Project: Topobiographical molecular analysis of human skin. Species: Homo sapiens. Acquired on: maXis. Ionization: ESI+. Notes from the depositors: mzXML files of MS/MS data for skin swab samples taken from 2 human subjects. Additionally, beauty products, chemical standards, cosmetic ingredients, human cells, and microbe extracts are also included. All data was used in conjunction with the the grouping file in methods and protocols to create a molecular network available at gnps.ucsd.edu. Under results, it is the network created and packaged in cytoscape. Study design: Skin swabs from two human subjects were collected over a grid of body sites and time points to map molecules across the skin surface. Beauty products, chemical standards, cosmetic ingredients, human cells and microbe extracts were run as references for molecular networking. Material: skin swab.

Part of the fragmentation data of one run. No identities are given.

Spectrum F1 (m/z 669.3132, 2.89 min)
mass: 109.9821 | ab: 2.6; mass: 135.1004 | ab: 2.6; mass: 137.0764 | ab: 2.9; mass: 175.0986 | ab: 2.5; mass: 181.0573 | ab: 2.9; mass: 189.0707 | ab: 2.6; mass: 191.1019 | ab: 2.6; mass: 199.0684 | ab: 2.7; mass: 210.1472 | ab: 3.1; mass: 221.0557 | ab: 2.5; mass: 233.0317 | ab: 3.5; mass: 237.1130 | ab: 2.0; mass: 269.1171 | ab: 2.7; mass: 275.1649 | ab: 3.5; mass: 276.1420 | ab: 2.6; mass: 300.0732 | ab: 2.7; mass: 311.0901 | ab: 2.6; mass: 312.1781 | ab: 2.5; mass: 332.1596 | ab: 2.7; mass: 340.1278 | ab: 3.1; mass: 361.2128 | ab: 2.6; mass: 367.2154 | ab: 3.3; mass: 379.1635 | ab: 2.6; mass: 384.1234 | ab: 3.0; mass: 413.1842 | ab: 2.6; mass: 421.6737 | ab: 3.1; mass: 439.2534 | ab: 2.5; mass: 456.2233 | ab: 2.7; mass: 490.7933 | ab: 3.0; mass: 607.8477 | ab: 3.0; mass: 609.3234 | ab: 2.1; mass: 615.3527 | ab: 2.6; mass: 626.7613 | ab: 2.5; mass: 658.7766 | ab: 2.9; mass: 667.1566 | ab: 2.6; mass: 669.3080 | ab: 100.0

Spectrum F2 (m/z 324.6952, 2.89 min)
mass: 99.0428 | ab: 5.7; mass: 100.0505 | ab: 7.0; mass: 129.0544 | ab: 8.7; mass: 133.0823 | ab: 34.2; mass: 166.0938 | ab: 7.6; mass: 175.0967 | ab: 5.6; mass: 177.1119 | ab: 13.4; mass: 181.0531 | ab: 6.8; mass: 186.0872 | ab: 6.5; mass: 188.1023 | ab: 7.0; mass: 195.1232 | ab: 5.0; mass: 197.1075 | ab: 10.9; mass: 199.0600 | ab: 4.3; mass: 208.0972 | ab: 10.3; mass: 219.1228 | ab: 19.8; mass: 230.1134 | ab: 12.8; mass: 239.1515 | ab: 5.9; mass: 241.1338 | ab: 17.2; mass: 242.1519 | ab: 4.3; mass: 243.1235 | ab: 6.6; mass: 252.1253 | ab: 10.3; mass: 261.1300 | ab: 8.5; mass: 262.1344 | ab: 4.4; mass: 263.1476 | ab: 13.8; mass: 267.2633 | ab: 7.0; mass: 268.2680 | ab: 5.0; mass: 274.1373 | ab: 5.0; mass: 285.2787 | ab: 21.4; mass: 286.2817 | ab: 4.6; mass: 294.1664 | ab: 6.9; mass: 303.2857 | ab: 6.3; mass: 305.1542 | ab: 20.8; mass: 309.1766 | ab: 4.8; mass: 316.1805 | ab: 100.0; mass: 316.6837 | ab: 27.8; mass: 317.1819 | ab: 16.0

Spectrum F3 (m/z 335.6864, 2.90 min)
mass: 93.0424 | ab: 11.2; mass: 111.0460 | ab: 12.6; mass: 126.0439 | ab: 12.1; mass: 129.0549 | ab: 11.2; mass: 144.0745 | ab: 13.1; mass: 145.0144 | ab: 12.1; mass: 148.0560 | ab: 14.6; mass: 149.0640 | ab: 11.2; mass: 155.0660 | ab: 11.2; mass: 161.0674 | ab: 12.6; mass: 166.0553 | ab: 12.1; mass: 183.0719 | ab: 18.9; mass: 189.0462 | ab: 39.3; mass: 197.1067 | ab: 12.6; mass: 208.0964 | ab: 31.6; mass: 219.1222 | ab: 13.1; mass: 233.0673 | ab: 13.1; mass: 238.0970 | ab: 11.7; mass: 239.1436 | ab: 13.6; mass: 251.0749 | ab: 16.5; mass: 252.0927 | ab: 11.7; mass: 252.1246 | ab: 11.7; mass: 263.1493 | ab: 12.6; mass: 274.1387 | ab: 11.2; mass: 291.0736 | ab: 12.6; mass: 293.0375 | ab: 11.7; mass: 303.1393 | ab: 16.5; mass: 305.1627 | ab: 13.1; mass: 313.0815 | ab: 13.6; mass: 316.1788 | ab: 17.0; mass: 316.6782 | ab: 28.2; mass: 325.1924 | ab: 11.7; mass: 327.1695 | ab: 100.0; mass: 327.6725 | ab: 44.2; mass: 328.1757 | ab: 12.6; mass: 331.1690 | ab: 12.6

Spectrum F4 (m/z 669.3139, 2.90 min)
mass: 128.0608 | ab: 6.5; mass: 211.1716 | ab: 5.4; mass: 221.1355 | ab: 6.7; mass: 253.0912 | ab: 5.2; mass: 291.0329 | ab: 6.2; mass: 299.0891 | ab: 6.5; mass: 308.1549 | ab: 4.9; mass: 315.8845 | ab: 4.9; mass: 344.1989 | ab: 6.7; mass: 353.1669 | ab: 6.7; mass: 357.1059 | ab: 4.9; mass: 357.6696 | ab: 6.7; mass: 362.0976 | ab: 4.9; mass: 395.0086 | ab: 4.9; mass: 396.2345 | ab: 5.2; mass: 496.2612 | ab: 5.4; mass: 511.1530 | ab: 7.0; mass: 560.6750 | ab: 6.5; mass: 609.7952 | ab: 5.7; mass: 626.7812 | ab: 5.4; mass: 654.1899 | ab: 4.9; mass: 655.3619 | ab: 5.4; mass: 660.8550 | ab: 6.2; mass: 661.8111 | ab: 5.7; mass: 667.1837 | ab: 3.6; mass: 667.3210 | ab: 8.3; mass: 667.6744 | ab: 4.7; mass: 669.3109 | ab: 100.0

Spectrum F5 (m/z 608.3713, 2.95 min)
mass: 103.0359 | ab: 3.8; mass: 110.1010 | ab: 3.5; mass: 119.0480 | ab: 3.6; mass: 131.0706 | ab: 3.6; mass: 132.0718 | ab: 3.5; mass: 133.0867 | ab: 17.1; mass: 139.0457 | ab: 3.6; mass: 161.1121 | ab: 3.5; mass: 177.1093 | ab: 12.7; mass: 179.0723 | ab: 3.5; mass: 192.0870 | ab: 4.1; mass: 201.0972 | ab: 4.1; mass: 221.1368 | ab: 9.1; mass: 239.0704 | ab: 3.5; mass: 267.1551 | ab: 24.3; mass: 283.1771 | ab: 4.1; mass: 309.1872 | ab: 6.8; mass: 311.2127 | ab: 4.1; mass: 347.1189 | ab: 4.4; mass: 353.2142 | ab: 4.9; mass: 371.1652 | ab: 3.5; mass: 393.1851 | ab: 3.3; mass: 397.2404 | ab: 6.8; mass: 399.2598 | ab: 3.6; mass: 441.2663 | ab: 6.5; mass: 455.0731 | ab: 3.8; mass: 459.2879 | ab: 4.1; mass: 503.3159 | ab: 5.0; mass: 538.4025 | ab: 4.1; mass: 547.3218 | ab: 3.8; mass: 589.3601 | ab: 4.6; mass: 591.3577 | ab: 100.0; mass: 592.3623 | ab: 17.9; mass: 593.3702 | ab: 9.1; mass: 605.6566 | ab: 4.6; mass: 606.3414 | ab: 4.4

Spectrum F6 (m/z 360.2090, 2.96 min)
mass: 99.0439 | ab: 9.3; mass: 105.0340 | ab: 8.5; mass: 111.0444 | ab: 8.3; mass: 129.0534 | ab: 7.4; mass: 133.0652 | ab: 9.5; mass: 133.0852 | ab: 25.4; mass: 137.0598 | ab: 8.5; mass: 162.0690 | ab: 9.7; mass: 163.0752 | ab: 16.5; mass: 173.0825 | ab: 8.1; mass: 175.0966 | ab: 12.3; mass: 177.1107 | ab: 8.5; mass: 197.1063 | ab: 9.3; mass: 208.0957 | ab: 8.9; mass: 219.1177 | ab: 8.7; mass: 227.1768 | ab: 8.9; mass: 230.1104 | ab: 14.0; mass: 241.1328 | ab: 19.7; mass: 252.1283 | ab: 17.0; mass: 263.1477 | ab: 22.0; mass: 274.1259 | ab: 8.7; mass: 277.0942 | ab: 10.8; mass: 287.1397 | ab: 9.5; mass: 296.1510 | ab: 7.2; mass: 327.1908 | ab: 7.0; mass: 343.1447 | ab: 7.8; mass: 345.2028 | ab: 7.8; mass: 349.1837 | ab: 100.0; mass: 349.6861 | ab: 33.5; mass: 350.1829 | ab: 11.4; mass: 350.6820 | ab: 8.5; mass: 353.2163 | ab: 8.3; mass: 357.1639 | ab: 17.8; mass: 357.6657 | ab: 29.7; mass: 358.1719 | ab: 12.3; mass: 358.6657 | ab: 9.1

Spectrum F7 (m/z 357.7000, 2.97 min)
mass: 111.0414 | ab: 3.0; mass: 133.0847 | ab: 8.8; mass: 144.0761 | ab: 2.9; mass: 161.0613 | ab: 3.4; mass: 163.0732 | ab: 3.1; mass: 177.1127 | ab: 2.9; mass: 183.0726 | ab: 2.6; mass: 186.0874 | ab: 3.4; mass: 189.0439 | ab: 3.7; mass: 196.1051 | ab: 2.8; mass: 197.1066 | ab: 4.4; mass: 208.0998 | ab: 6.7; mass: 230.1123 | ab: 8.9; mass: 233.0668 | ab: 3.0; mass: 239.1463 | ab: 3.8; mass: 241.1337 | ab: 2.8; mass: 252.1265 | ab: 12.7; mass: 274.1375 | ab: 6.3; mass: 277.0939 | ab: 3.5; mass: 285.1581 | ab: 3.1; mass: 291.1246 | ab: 3.6; mass: 296.1559 | ab: 5.0; mass: 305.1569 | ab: 4.7; mass: 313.1421 | ab: 3.1; mass: 327.1736 | ab: 4.4; mass: 338.1942 | ab: 30.0; mass: 338.6924 | ab: 16.6; mass: 339.1908 | ab: 4.7; mass: 346.7079 | ab: 13.1; mass: 347.1671 | ab: 3.9; mass: 347.2055 | ab: 10.4; mass: 349.1839 | ab: 100.0; mass: 349.6853 | ab: 33.0; mass: 350.1849 | ab: 11.7; mass: 350.6905 | ab: 3.7

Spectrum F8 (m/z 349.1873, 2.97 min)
mass: 99.0426 | ab: 2.3; mass: 133.0852 | ab: 18.8; mass: 166.0948 | ab: 2.0; mass: 177.1106 | ab: 3.4; mass: 178.1116 | ab: 2.5; mass: 185.1136 | ab: 100.0; mass: 186.0879 | ab: 5.3; mass: 186.1161 | ab: 11.8; mass: 197.1071 | ab: 3.1; mass: 208.0991 | ab: 2.8; mass: 218.1061 | ab: 2.1; mass: 219.1211 | ab: 2.7; mass: 230.1133 | ab: 8.0; mass: 241.1331 | ab: 4.9; mass: 252.1269 | ab: 6.2; mass: 261.1274 | ab: 2.7; mass: 263.1486 | ab: 3.7; mass: 274.1389 | ab: 3.3; mass: 285.1612 | ab: 2.6; mass: 296.1551 | ab: 4.0; mass: 303.1395 | ab: 3.0; mass: 305.1566 | ab: 4.7; mass: 307.1779 | ab: 2.4; mass: 327.1999 | ab: 3.7; mass: 338.1926 | ab: 32.6; mass: 338.6954 | ab: 15.9; mass: 339.1942 | ab: 7.8; mass: 346.7039 | ab: 3.4; mass: 347.1654 | ab: 4.6; mass: 349.1832 | ab: 28.7

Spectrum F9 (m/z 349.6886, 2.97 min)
mass: 99.0442 | ab: 3.2; mass: 111.0390 | ab: 2.7; mass: 133.0846 | ab: 5.9; mass: 139.0376 | ab: 2.7; mass: 155.0655 | ab: 3.7; mass: 175.0960 | ab: 2.7; mass: 177.1101 | ab: 5.2; mass: 185.1134 | ab: 100.0; mass: 186.0859 | ab: 5.0; mass: 186.1171 | ab: 12.1; mass: 196.0997 | ab: 4.0; mass: 199.0935 | ab: 2.5; mass: 208.1005 | ab: 7.6; mass: 219.1220 | ab: 4.0; mass: 230.1123 | ab: 13.8; mass: 241.1328 | ab: 4.1; mass: 252.1237 | ab: 14.6; mass: 261.1320 | ab: 6.1; mass: 263.1467 | ab: 6.1; mass: 274.1396 | ab: 11.2; mass: 287.1433 | ab: 5.4; mass: 296.1490 | ab: 6.1; mass: 303.1400 | ab: 3.9; mass: 305.1564 | ab: 5.9; mass: 306.1619 | ab: 2.7; mass: 327.1694 | ab: 3.2; mass: 327.6697 | ab: 3.2; mass: 331.1654 | ab: 3.0; mass: 338.1907 | ab: 5.4; mass: 338.6917 | ab: 17.1; mass: 339.1962 | ab: 3.7; mass: 347.1663 | ab: 5.1; mass: 347.2016 | ab: 4.5; mass: 348.1686 | ab: 3.3; mass: 349.6859 | ab: 9.5

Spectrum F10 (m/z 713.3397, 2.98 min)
mass: 99.0389 | ab: 6.7; mass: 137.0602 | ab: 11.9; mass: 141.0669 | ab: 5.5; mass: 152.1456 | ab: 7.5; mass: 170.0839 | ab: 8.4; mass: 196.1089 | ab: 6.1; mass: 201.0848 | ab: 7.0; mass: 206.9860 | ab: 7.2; mass: 215.1191 | ab: 6.7; mass: 245.0465 | ab: 7.0; mass: 255.1609 | ab: 6.1; mass: 265.1042 | ab: 5.5; mass: 266.1638 | ab: 6.7; mass: 284.0243 | ab: 5.5; mass: 289.1097 | ab: 6.7; mass: 295.0729 | ab: 7.8; mass: 307.0670 | ab: 5.5; mass: 341.1516 | ab: 6.4; mass: 372.1083 | ab: 6.1; mass: 374.0860 | ab: 5.5; mass: 375.0518 | ab: 6.1; mass: 400.2379 | ab: 6.1; mass: 401.2368 | ab: 6.1; mass: 411.1499 | ab: 5.5; mass: 429.2026 | ab: 5.5; mass: 435.7603 | ab: 7.0; mass: 453.0990 | ab: 6.1; mass: 484.3138 | ab: 6.4; mass: 505.7310 | ab: 7.5; mass: 536.7847 | ab: 5.8; mass: 540.1480 | ab: 6.1; mass: 623.2722 | ab: 6.7; mass: 625.0205 | ab: 6.7; mass: 653.3454 | ab: 7.5; mass: 686.4124 | ab: 7.0; mass: 713.3386 | ab: 100.0

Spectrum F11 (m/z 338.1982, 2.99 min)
mass: 99.0434 | ab: 3.6; mass: 111.0427 | ab: 6.7; mass: 124.0767 | ab: 4.7; mass: 133.0855 | ab: 28.1; mass: 134.0860 | ab: 4.9; mass: 144.0763 | ab: 7.1; mass: 166.0892 | ab: 8.1; mass: 175.0950 | ab: 6.2; mass: 177.1122 | ab: 12.6; mass: 188.1028 | ab: 10.5; mass: 189.0419 | ab: 4.9; mass: 197.1067 | ab: 16.1; mass: 210.1144 | ab: 8.6; mass: 211.1203 | ab: 4.1; mass: 219.1227 | ab: 15.7; mass: 232.1272 | ab: 9.8; mass: 233.0663 | ab: 10.4; mass: 241.1341 | ab: 17.7; mass: 251.0768 | ab: 3.4; mass: 254.1431 | ab: 12.9; mass: 263.1473 | ab: 8.4; mass: 276.1578 | ab: 3.5; mass: 285.1598 | ab: 5.8; mass: 305.1570 | ab: 5.1; mass: 307.1707 | ab: 4.2; mass: 318.1960 | ab: 5.0; mass: 318.6952 | ab: 7.2; mass: 319.1982 | ab: 4.1; mass: 327.2014 | ab: 4.9; mass: 329.1861 | ab: 100.0; mass: 329.6869 | ab: 29.9; mass: 330.1875 | ab: 4.4; mass: 330.6887 | ab: 3.6

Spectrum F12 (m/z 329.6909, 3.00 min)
mass: 124.0784 | ab: 13.3; mass: 133.0852 | ab: 51.9; mass: 144.0752 | ab: 57.5; mass: 149.0580 | ab: 13.9; mass: 155.0975 | ab: 8.3; mass: 166.0888 | ab: 63.1; mass: 177.1098 | ab: 36.7; mass: 188.1027 | ab: 100.0; mass: 199.1231 | ab: 8.9; mass: 210.1161 | ab: 68.5; mass: 211.0780 | ab: 12.7; mass: 217.1037 | ab: 6.6; mass: 232.1273 | ab: 45.2; mass: 237.0922 | ab: 20.5; mass: 254.1411 | ab: 25.7; mass: 265.1635 | ab: 10.4; mass: 268.2730 | ab: 9.5; mass: 276.1489 | ab: 14.7; mass: 283.1700 | ab: 7.3; mass: 286.2817 | ab: 10.2; mass: 307.1744 | ab: 18.0; mass: 308.1722 | ab: 7.1; mass: 311.1263 | ab: 24.7; mass: 312.1214 | ab: 7.3; mass: 318.1917 | ab: 9.8; mass: 318.6965 | ab: 44.4; mass: 319.2012 | ab: 19.3; mass: 319.7026 | ab: 8.5; mass: 327.2110 | ab: 10.6; mass: 329.6879 | ab: 60.1
